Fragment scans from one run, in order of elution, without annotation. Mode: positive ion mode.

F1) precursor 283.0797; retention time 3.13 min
major [> 25 %]: 283.0779 281.1352. moderate [5–25 %]: 265.1880 249.1502 240.0938 239.0894 223.0930 193.0829 183.0928 165.1325 157.0625 103.0555. minor [≤ 5 %]: 266.1142 228.0327 224.1606 213.1295 202.0993 189.0896 170.1332 167.0042 162.0801 139.0783.

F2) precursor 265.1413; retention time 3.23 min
major [> 25 %]: 265.1418. moderate [5–25 %]: 263.1619. minor [≤ 5 %]: 263.1273 255.0926 251.0435 247.1707 242.0786 229.2004 224.9720 218.1297 213.0513 204.0791 197.1230 195.0441 182.0228 176.0873 167.0018 158.9614 156.0741 139.0024 133.1080 101.0693.

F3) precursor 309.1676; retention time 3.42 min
major [> 25 %]: 309.1684. moderate [5–25 %]: 307.1875 307.1035 289.1888 277.1816 109.1030. minor [≤ 5 %]: 307.1511 293.1756 291.2011 271.1739 269.1075 233.1170 230.9663 216.9789 191.1063 189.0951 172.0438 153.0957 138.0312 135.0871 107.0868 99.0447.

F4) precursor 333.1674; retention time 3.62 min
major [> 25 %]: 333.1666 331.1871. moderate [5–25 %]: 331.1427 331.0894 317.2223 313.1854 301.1830 295.7949 294.7621 290.1066 277.1140 275.9870 257.0667 256.0562 251.1875 243.1726 228.0988 223.1581 209.1044 201.1575 171.7985 171.0741.

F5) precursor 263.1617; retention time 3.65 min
major [> 25 %]: 263.1614. moderate [5–25 %]: 261.1309. minor [≤ 5 %]: 249.9881 224.0832 212.0096 202.9915 201.0765 201.0539 199.0948 186.0859 185.1262 172.0673 171.1262 162.0523 159.1224 159.0867 157.0451 154.0173 149.0250 141.0874 136.9741 131.0833.

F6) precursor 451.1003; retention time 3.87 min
major [> 25 %]: 451.0995. moderate [5–25 %]: 403.2436 373.7363 373.1724 371.1786 369.1606 358.8788 333.2007 324.1470 323.0766 234.9850 179.0681 149.1150. minor [≤ 5 %]: 449.2485 312.1673 287.1757 285.2701 285.1289 280.1525 197.1202 193.8148 133.1076.

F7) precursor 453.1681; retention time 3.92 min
major [> 25 %]: 453.1670. moderate [5–25 %]: 451.2675 451.2224 451.1693 373.1718 360.1055 354.1559 322.2155 310.1176 303.1793 303.0407 281.1410 265.0348 247.0928 225.1425 221.1915 219.0972 193.0097 177.0845 145.0629 134.0646 103.1245.

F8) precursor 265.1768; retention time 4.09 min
major [> 25 %]: 265.1776. moderate [5–25 %]: 263.1596 263.1240 247.1707 240.0825 229.0408 213.1529 209.1104 207.0035 206.0568 204.9670 199.1117 198.9545 190.0487 185.0857 183.8612 176.9651 166.0849 133.0686 121.1052 95.0454 50.0648.

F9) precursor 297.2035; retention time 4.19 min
major [> 25 %]: 297.2042. moderate [5–25 %]: 295.2314 295.1854 295.1553 277.2117 162.9732 109.1006. minor [≤ 5 %]: 278.2320 258.9115 251.2005 242.1283 239.0415 238.2299 231.9808 228.1864 219.1013 212.1200 180.9853 145.1012 133.1007 127.0389 100.0754.

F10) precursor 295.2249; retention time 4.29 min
major [> 25 %]: 295.2250. moderate [5–25 %]: 293.2391 293.2079 278.2284 277.1867 272.3018 270.1093 255.8750 248.0474 235.0276 233.0882 209.0960 181.1673 175.0694 171.1211 168.1456 160.1344 160.0874 141.1418 122.9540 119.0162 105.0674.

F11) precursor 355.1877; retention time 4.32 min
major [> 25 %]: 355.1835 277.1766 140.1443. moderate [5–25 %]: 353.2591 342.0367 332.0391 323.1412 321.0875 316.0225 315.1306 314.0340 309.0846 278.1851 265.1093 251.1265 231.9172 220.9488 185.0858 177.0262 141.1491 141.0546 139.0058.

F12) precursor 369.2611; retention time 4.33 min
major [> 25 %]: 369.2619 295.1893. moderate [5–25 %]: 367.2310 351.2466 299.1637 293.2072 293.1397 289.1769 283.1892 254.1821. minor [≤ 5 %]: 358.1741 296.1919 290.1793 286.1851 285.1860 271.1866 255.1931 240.0949 213.8479 195.8844 163.1487 102.9688.

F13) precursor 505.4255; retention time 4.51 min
major [> 25 %]: 505.4223. moderate [5–25 %]: 503.2755 487.4195 487.3611 413.3034 364.3008 363.3367 322.2895 298.2263 266.2146 219.1062 218.1087 209.1619 197.8161 193.1971 179.1050 177.1237 173.1339 163.1473 159.1142 155.0859 139.1134.

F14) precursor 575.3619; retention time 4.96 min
major [> 25 %]: 291.1932. moderate [5–25 %]: 575.3701 325.1642 309.1997 308.1550 307.1550 292.1946.

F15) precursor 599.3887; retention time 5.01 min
major [> 25 %]: 313.1758. moderate [5–25 %]: 597.3479 582.3160 465.2864 335.2544 333.2424 333.1986 331.1851 330.1264 328.2263 315.1761 314.1795 311.1512 310.2035 309.2026 305.3484 291.1915 286.1299 239.1244 235.8613 152.0675 50.0071.

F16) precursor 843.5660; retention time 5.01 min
major [> 25 %]: 576.3653 575.3639 307.1566. moderate [5–25 %]: 577.3667 343.1793 325.1673 313.1750 308.1616.

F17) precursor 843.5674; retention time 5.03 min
major [> 25 %]: 576.3604 575.3604 307.1548. moderate [5–25 %]: 579.3494 578.3795 577.3626 343.1832 326.1750 325.1674 313.1743 308.1613 270.2593. minor [≤ 5 %]: 719.3174 581.3716 554.3823 479.2627 341.1423 282.1821 141.0683 135.0383.

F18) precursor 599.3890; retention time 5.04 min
major [> 25 %]: 313.1751 291.1945. moderate [5–25 %]: 597.3453 561.3907 452.2171 399.2211 355.1703 341.2710 335.2104 333.2087 330.1429 328.1968 314.1777 312.1772 312.0822 310.2041 309.2029 287.1581 264.1631 183.1141 140.0773 53.9548.

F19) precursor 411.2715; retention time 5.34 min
major [> 25 %]: 411.2696 156.0396. moderate [5–25 %]: 409.2682 408.2932 394.2646 379.1882 371.1610 371.0325 333.1043 297.1700 283.1517 269.1623 268.1648 263.1263 253.9780 238.1529 213.1093 188.0246 177.9937 174.9877 167.0686 158.0443.

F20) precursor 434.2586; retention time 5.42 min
major [> 25 %]: 434.2570 224.1005. moderate [5–25 %]: 431.2486 406.6625 400.6691 394.9732 386.0266 373.2161 366.0537 351.0417 345.1727 309.1689 279.0949 253.1029 249.1011 241.1314 223.1275 211.0685 177.0176 168.0884 155.0139 143.0869.

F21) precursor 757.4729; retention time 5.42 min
major [> 25 %]: 757.4661. moderate [5–25 %]: 754.5334 739.4066 712.4801 598.0851 553.2581 539.1241 496.1559 477.2519 447.9148 419.2637 387.0870 336.2455 319.2490 308.1640 288.9143 254.9076 226.9518 215.0685 187.0751 177.0494 123.0618.

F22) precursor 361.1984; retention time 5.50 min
major [> 25 %]: 293.2097. moderate [5–25 %]: 359.2281 359.1679 345.9482 294.2126 291.1679 270.1478 244.8414 239.1606 224.1482 214.0801 213.1290 205.1231 192.1361 186.1425 181.1051 166.0793 157.0996 145.1078 139.0732 125.0990 68.9072.

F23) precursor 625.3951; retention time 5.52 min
major [> 25 %]: 625.3914. moderate [5–25 %]: 580.3795 444.2871 357.2015 328.1911 327.1824 309.1764. minor [≤ 5 %]: 598.2594 579.3914 562.4651 497.2506 467.2789 374.1811 373.1884 331.1700 325.1460 293.2055 288.9206 279.1244 269.1150 161.0930 127.0384.

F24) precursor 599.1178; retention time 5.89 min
major [> 25 %]: 599.1146. moderate [5–25 %]: 595.4263 579.1428 578.1315 547.4647 539.6468 522.0223 515.2739 491.1510 421.2426 402.1446 336.9979 311.1828 310.1838 289.0701 255.1747 204.1128 193.0699 193.0505 175.1455 162.0293 149.0273.

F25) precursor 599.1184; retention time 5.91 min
major [> 25 %]: 599.1144. moderate [5–25 %]: 579.1502 578.1321 311.1860. minor [≤ 5 %]: 597.6175 596.6018 596.1209 577.1315 531.3154 395.1350 358.2030 325.1534 310.1737 295.0349 289.1238 288.8566 286.0270 280.0696 244.1319 236.0562 193.0469 104.9937.

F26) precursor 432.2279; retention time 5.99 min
major [> 25 %]: 432.2283. moderate [5–25 %]: 430.2561 413.2269 411.2470 398.2475 394.1200 391.0326 383.2679 365.2019 359.0518 320.2566 320.1640 317.1373 274.1471 270.1583 239.0996 193.0811 192.1228 171.9733 171.1392 159.1219 149.0274.

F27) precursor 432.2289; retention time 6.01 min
major [> 25 %]: 432.2298. minor [≤ 5 %]: 429.2619 410.3194 367.1708 335.0502 333.1768 333.1478 327.1562 323.2480 310.9622 302.1297 300.2025 298.1888 295.1313 273.1507 264.1339 255.2131 220.0589 193.9671 191.1255 153.0925 95.0863.

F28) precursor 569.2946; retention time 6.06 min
major [> 25 %]: 569.2953. moderate [5–25 %]: 548.4008 507.0670 451.2231 441.2474 421.1118 419.2476 419.1824 323.1453 320.2633 270.2201 269.1416 267.0919 252.0782 242.1091 241.1026 226.9502 225.1118 223.0932 171.0765 163.0390 137.1370.

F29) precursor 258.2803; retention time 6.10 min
major [> 25 %]: 258.2790 256.3000. moderate [5–25 %]: 256.2657 249.0888 237.1318 236.1422 232.1349 225.0881 218.9354 195.1855 195.0410 194.1000 189.0957 177.1635 168.0602 165.1678 163.0061 137.0951 123.1150 113.0951 109.1035 96.9976.

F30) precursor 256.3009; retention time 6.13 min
major [> 25 %]: 256.3001. moderate [5–25 %]: 254.2121 245.1023 243.1907 236.0636 234.9507 232.9357 231.0564 225.1415 223.1412 213.8909 204.0870 200.1487 200.0839 188.0398 167.1444 167.0322 160.7978 153.1266 149.1364 147.1140 136.1134.

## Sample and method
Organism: Cyanobacteria
MS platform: maXis
Preparation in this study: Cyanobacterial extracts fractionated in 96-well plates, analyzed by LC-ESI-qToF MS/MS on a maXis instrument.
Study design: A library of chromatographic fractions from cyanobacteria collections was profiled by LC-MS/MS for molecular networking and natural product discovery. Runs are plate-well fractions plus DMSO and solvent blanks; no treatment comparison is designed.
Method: LC-ESI-qToF MS/MS, maXis
Dataset: Cyanobacteria
Accession: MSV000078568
